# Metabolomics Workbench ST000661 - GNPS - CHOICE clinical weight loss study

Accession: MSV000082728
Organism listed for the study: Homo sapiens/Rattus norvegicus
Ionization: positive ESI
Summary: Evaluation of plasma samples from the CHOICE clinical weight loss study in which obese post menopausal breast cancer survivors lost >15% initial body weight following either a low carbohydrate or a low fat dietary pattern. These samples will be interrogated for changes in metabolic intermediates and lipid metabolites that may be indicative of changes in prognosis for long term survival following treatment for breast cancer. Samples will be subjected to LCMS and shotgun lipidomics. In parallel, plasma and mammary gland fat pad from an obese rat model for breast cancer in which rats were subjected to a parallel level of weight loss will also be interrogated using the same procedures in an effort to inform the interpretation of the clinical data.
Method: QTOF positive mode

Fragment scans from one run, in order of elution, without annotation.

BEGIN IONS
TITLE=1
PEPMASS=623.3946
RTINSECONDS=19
133.0861 100
177.1123 71
89.0613 57
221.1386 33
620.3951 26
606.3436 26
620.2267 23
265.1656 16
87.0458 14
124.0810 14
267.1707 14
155.0991 12
199.1258 11
73.0301 11
146.0936 11
243.1521 10
309.1908 10
619.7869 10
596.7139 9
617.5577 9
353.2173 9
617.3900 9
175.0961 9
102.0684 9
620.5600 9
131.0704 8
134.0891 8
178.1156 7
END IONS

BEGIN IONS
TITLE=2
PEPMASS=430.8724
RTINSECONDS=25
234.9173 100
136.9406 97
332.8946 71
430.8699 8
END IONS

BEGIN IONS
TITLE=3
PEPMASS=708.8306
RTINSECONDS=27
610.8521 100
512.8736 85
332.8949 79
708.8295 77
234.9179 75
316.9227 70
414.9017 51
676.0281 40
136.9402 38
610.7498 24
430.8763 18
610.8946 12
176.8738 12
528.8474 9
414.9332 9
610.7819 7
528.8267 7
513.0056 7
430.9128 6
412.7600 6
218.9414 6
610.9440 5
430.8557 4
END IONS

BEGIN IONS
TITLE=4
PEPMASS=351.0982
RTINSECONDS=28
351.1032 100
252.9213 18
315.1969 18
94.9342 17
291.1499 17
288.9852 12
291.0728 10
233.1346 9
333.2029 8
333.2313 8
323.1350 8
268.0915 7
136.9425 7
203.1701 6
252.9091 5
253.1217 5
175.1128 4
133.0675 3
269.1920 2
155.0839 2
END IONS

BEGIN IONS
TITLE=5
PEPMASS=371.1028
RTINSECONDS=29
371.1047 100
272.9448 23
195.0353 14
311.1047 13
270.9515 7
273.0570 6
116.9686 5
328.9969 5
176.8725 5
94.9322 4
59.0682 4
353.0583 4
336.2250 3
136.9420 3
300.2055 3
293.0008 2
212.8422 1
END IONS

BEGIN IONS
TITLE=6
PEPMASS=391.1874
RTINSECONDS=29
391.1891 100
374.2449 32
330.9601 10
149.0231 8
195.0329 5
207.1011 4
331.0499 4
291.1695 3
330.9763 3
359.2106 3
292.8589 2
331.1449 2
233.0613 2
348.9710 2
308.1916 2
116.9646 2
283.1510 2
233.0008 2
196.0428 2
177.0933 1
308.0615 1
373.1733 1
END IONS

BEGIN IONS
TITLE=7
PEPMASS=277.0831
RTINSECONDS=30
277.0833 100
215.1103 6
159.1165 3
98.9771 2
189.0915 2
83.0572 2
END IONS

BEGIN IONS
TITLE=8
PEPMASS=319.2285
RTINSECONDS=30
319.2304 100
301.2160 34
301.1456 25
301.1782 20
283.1966 15
81.0740 11
173.1339 9
302.2122 9
259.1475 9
237.0585 8
195.1120 7
165.0897 7
157.0627 7
139.0787 6
95.0812 5
93.0727 5
91.0574 5
79.0558 5
161.0628 5
121.0997 4
189.1642 2
187.1114 2
183.1309 2
145.1031 2
138.9374 2
129.0665 2
END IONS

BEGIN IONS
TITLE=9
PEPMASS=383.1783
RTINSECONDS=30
351.1992 100
351.1900 97
348.2617 40
323.2304 38
167.1195 37
213.0527 31
185.1292 29
183.0526 29
365.2685 27
182.0549 19
END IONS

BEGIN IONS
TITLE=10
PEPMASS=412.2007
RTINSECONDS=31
412.1997 100
218.0189 25
217.0165 22
218.1614 9
334.2340 5
377.2133 4
377.1859 4
353.0950 4
352.0374 4
293.0584 4
207.1002 3
232.9844 3
395.2342 2
168.9214 2
371.1149 2
371.1367 2
311.1333 2
227.0828 2
59.0578 1
END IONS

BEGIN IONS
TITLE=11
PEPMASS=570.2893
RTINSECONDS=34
195.0360 100
570.2874 66
116.9688 12
END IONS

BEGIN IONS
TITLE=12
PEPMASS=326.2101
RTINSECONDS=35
326.2111 100
266.1408 21
221.1259 9
309.2003 9
308.2313 9
285.0651 8
208.1755 7
285.1353 6
265.1782 4
59.0647 3
309.2289 2
197.1291 2
147.1187 1
135.0758 1
133.0993 1
END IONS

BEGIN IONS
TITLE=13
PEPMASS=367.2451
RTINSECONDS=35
335.2206 100
367.2453 53
284.1982 33
310.2157 20
349.2811 16
350.2477 8
314.2461 6
195.0369 5
331.2297 5
307.2311 5
307.2451 5
299.2253 5
284.2238 4
157.1239 4
266.1726 4
266.1496 4
END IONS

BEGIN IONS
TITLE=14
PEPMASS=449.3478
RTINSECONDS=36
449.3461 100
376.2618 77
393.0813 26
376.2834 24
74.1004 18
195.0363 17
389.1801 13
337.0273 12
389.0563 10
218.9592 7
431.2763 7
191.1114 7
END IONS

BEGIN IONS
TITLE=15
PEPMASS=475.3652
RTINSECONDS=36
475.3619 100
376.2596 71
415.2121 22
100.1125 12
END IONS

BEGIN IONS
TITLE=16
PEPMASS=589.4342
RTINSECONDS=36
214.1808 100
589.4332 98
376.2581 77
154.1245 22
196.1717 22
214.1541 21
195.0385 12
571.4327 9
395.0691 6
293.1912 5
213.1657 5
END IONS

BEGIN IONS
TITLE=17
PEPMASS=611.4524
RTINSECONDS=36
611.4520 100
376.2596 61
219.1738 31
236.1811 5
END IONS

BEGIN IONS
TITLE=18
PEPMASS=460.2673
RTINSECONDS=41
460.2666 100
415.2113 67
119.0862 59
135.0795 16
281.1362 12
195.0379 8
331.1242 6
175.0154 5
387.1893 4
337.1106 3
107.0923 3
419.1969 3
END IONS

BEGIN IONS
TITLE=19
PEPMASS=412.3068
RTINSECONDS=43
412.3044 100
376.2598 51
302.1865 28
293.1884 24
217.0171 22
275.1746 14
218.0206 14
311.1926 14
292.2002 9
218.1293 9
209.1299 8
395.2876 5
343.2270 4
232.9844 4
85.0298 4
208.1413 3
395.2680 3
336.1478 3
334.2444 3
310.2035 3
394.2072 2
370.1144 2
359.2533 2
352.1958 2
352.1712 2
59.0638 2
302.1632 2
END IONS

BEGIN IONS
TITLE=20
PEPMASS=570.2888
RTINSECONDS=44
195.0356 100
570.2874 83
116.9686 10
END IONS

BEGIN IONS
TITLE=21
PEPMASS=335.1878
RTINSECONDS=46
317.1791 100
256.9662 45
232.9809 23
233.9892 10
146.8729 9
294.0069 7
148.8924 7
253.0973 7
275.1732 5
98.9769 4
214.9562 4
END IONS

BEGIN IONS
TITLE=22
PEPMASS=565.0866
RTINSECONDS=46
371.0544 100
195.0357 23
329.0067 15
565.0820 6
310.9980 5
268.9493 5
END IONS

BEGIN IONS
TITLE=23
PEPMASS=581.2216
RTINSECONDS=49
195.0359 100
581.2224 44
116.9690 11
END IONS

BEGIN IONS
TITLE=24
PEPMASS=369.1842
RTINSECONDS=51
313.1196 100
369.1827 66
83.0507 14
257.0564 11
175.0161 9
227.0445 5
249.1126 4
351.3014 4
END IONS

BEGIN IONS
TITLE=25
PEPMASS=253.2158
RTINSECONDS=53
195.0364 100
116.9683 77
59.0648 41
253.2174 8
134.9788 6
END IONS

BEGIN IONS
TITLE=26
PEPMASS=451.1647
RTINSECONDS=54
451.1656 100
395.1019 37
331.1304 29
433.1587 18
339.0417 16
377.0963 16
321.0281 12
175.0148 10
387.1930 10
369.1858 9
390.9727 8
147.0242 6
387.2077 5
165.0329 5
393.8505 4
231.0774 4
346.9890 3
83.0546 3
313.1209 3
117.0091 3
257.0649 3
175.0355 2
275.0706 2
227.0467 2
END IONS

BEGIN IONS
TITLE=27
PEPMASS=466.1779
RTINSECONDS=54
449.1497 100
393.0885 92
337.0265 56
466.1736 18
406.1635 8
272.2570 7
END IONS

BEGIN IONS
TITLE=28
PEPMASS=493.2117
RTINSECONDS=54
451.1642 100
395.1023 67
331.1313 52
433.1561 33
387.1970 30
175.0161 19
195.0346 15
377.0916 13
339.0414 11
433.0075 9
END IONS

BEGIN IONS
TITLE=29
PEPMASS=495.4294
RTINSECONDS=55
495.4284 100
437.3721 48
59.0643 28
195.0354 16
335.2047 7
435.3192 6
309.1524 5
240.2314 4
396.1129 4
301.1699 3
END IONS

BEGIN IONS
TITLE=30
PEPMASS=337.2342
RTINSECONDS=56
337.2364 100
279.0972 18
143.1579 13
277.0334 11
216.9479 8
116.9621 7
254.1702 7
236.1412 7
143.1699 6
279.1198 5
59.0642 5
154.9483 4
295.9781 4
214.9584 3
198.9583 3
84.0874 3
71.9515 2
123.1174 1
END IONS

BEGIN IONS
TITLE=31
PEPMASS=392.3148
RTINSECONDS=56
392.3148 100
374.2401 25
149.0240 24
207.1151 20
308.1988 15
374.3096 11
195.0350 11
116.9705 8
269.2169 7
85.0701 5
332.2385 5
143.1083 5
106.0412 5
150.0285 4
133.1031 3
357.2590 3
351.1371 3
332.1858 3
203.1777 2
197.0419 2
196.0412 2
150.0371 2
91.0546 1
END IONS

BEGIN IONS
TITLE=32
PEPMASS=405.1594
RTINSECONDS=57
349.0985 100
405.1594 61
195.0359 19
175.0159 11
293.0466 10
293.0337 9
116.9690 8
232.9833 4
345.1192 4
END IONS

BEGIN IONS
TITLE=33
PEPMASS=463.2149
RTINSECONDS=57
463.2128 100
59.0612 19
195.0362 9
116.9713 4
59.0791 3
END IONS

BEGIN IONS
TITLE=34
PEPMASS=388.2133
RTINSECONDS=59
371.2017 100
388.2188 50
315.1386 37
175.0147 33
371.2437 16
259.0710 13
231.0831 12
163.0759 12
335.2982 9
195.0347 8
345.2850 4
81.0773 4
END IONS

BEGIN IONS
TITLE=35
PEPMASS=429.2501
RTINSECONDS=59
429.2552 100
371.0659 23
59.0635 21
195.0377 19
329.0132 7
388.2216 6
116.9675 5
371.0481 5
235.0605 5
371.1051 4
59.0791 3
235.0898 3
57.0729 3
235.0758 2
END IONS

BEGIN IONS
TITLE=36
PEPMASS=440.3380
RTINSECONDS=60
440.3378 100
321.2120 15
339.2234 14
311.1166 11
355.1180 11
405.2934 9
198.9913 8
423.2462 8
180.9815 7
85.0284 6
423.3137 5
173.1541 4
116.9659 4
405.3104 3
404.3256 3
57.0734 2
423.2700 2
71.0886 1
60.0881 1
113.1343 1
END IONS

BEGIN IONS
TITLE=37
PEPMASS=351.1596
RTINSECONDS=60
277.0829 100
193.0647 48
351.1642 30
231.0812 19
259.0784 19
295.1036 15
233.0585 14
249.0988 8
290.8843 8
276.2085 7
221.0963 7
193.1029 6
157.1340 6
332.9484 4
END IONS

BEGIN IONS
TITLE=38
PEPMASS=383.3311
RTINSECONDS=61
383.3318 100
323.2397 14
240.0967 5
239.1272 5
59.0622 5
365.3225 3
109.1013 2
116.9688 2
232.9863 1
107.0530 1
END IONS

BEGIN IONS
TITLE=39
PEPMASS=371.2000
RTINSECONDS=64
195.0358 100
116.9678 52
329.0091 31
371.1962 27
315.1354 18
310.9987 17
335.2989 12
268.9520 12
353.0475 10
268.2629 10
59.0651 9
175.0144 7
184.8549 7
295.0064 6
134.9791 5
293.0001 4
END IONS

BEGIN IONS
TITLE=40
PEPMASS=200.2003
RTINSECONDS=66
98.9763 100
200.2024 44
140.0027 26
54.9907 12
159.0323 11
71.9546 6
END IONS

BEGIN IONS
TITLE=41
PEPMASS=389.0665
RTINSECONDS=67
195.0360 100
116.9682 32
371.0553 17
389.0653 5
134.9784 4
END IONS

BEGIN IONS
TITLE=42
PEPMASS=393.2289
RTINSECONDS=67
376.2609 100
149.0228 29
302.1924 12
279.1585 7
352.2178 7
116.9695 6
374.9488 6
115.0856 5
195.0349 5
END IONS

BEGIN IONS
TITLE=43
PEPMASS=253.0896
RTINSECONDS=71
195.0361 100
116.9685 76
59.0644 46
253.0903 8
134.9789 7
END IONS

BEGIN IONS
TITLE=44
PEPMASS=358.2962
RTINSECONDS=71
256.9665 100
358.2968 56
120.0647 47
341.0929 42
317.0222 13
214.9531 9
341.2329 6
98.9742 6
102.0591 5
74.0719 4
END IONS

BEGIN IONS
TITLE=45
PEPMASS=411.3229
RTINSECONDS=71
217.0174 100
411.3251 29
393.2654 9
130.0497 7
129.0658 5
217.1052 5
149.0213 4
END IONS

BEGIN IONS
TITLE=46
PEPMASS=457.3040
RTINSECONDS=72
457.3050 100
59.0639 26
413.0314 16
399.2506 5
337.2052 5
428.0630 3
END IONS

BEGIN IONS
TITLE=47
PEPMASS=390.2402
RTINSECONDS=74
195.0361 100
196.0392 98
116.9679 50
337.3100 48
372.0568 33
390.2398 29
373.3317 20
117.9714 16
355.3205 9
134.9782 9
319.2968 8
306.1823 7
330.0109 6
END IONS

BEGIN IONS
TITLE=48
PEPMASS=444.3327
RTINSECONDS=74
444.3367 100
427.3051 80
399.2498 51
315.1816 34
299.1704 16
133.0852 14
199.0745 11
165.0906 9
147.0850 5
121.1088 4
427.2737 4
376.2632 4
233.1914 4
57.0717 4
121.0641 3
END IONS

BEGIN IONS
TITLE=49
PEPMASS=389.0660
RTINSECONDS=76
195.0367 100
116.9687 34
371.0541 19
389.0667 4
END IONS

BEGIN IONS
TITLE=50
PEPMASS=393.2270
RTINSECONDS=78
376.2584 100
149.0234 55
195.0350 13
376.2852 9
293.1902 8
292.1656 7
261.1562 5
310.1864 5
END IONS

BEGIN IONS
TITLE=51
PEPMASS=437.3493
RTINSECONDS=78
437.3491 100
377.2902 32
419.2739 9
59.0631 8
367.2693 6
195.0335 5
256.9667 5
169.1548 4
149.0248 4
242.1364 2
150.0569 2
185.0939 2
59.0723 2
59.0850 2
419.1784 2
379.2287 1
END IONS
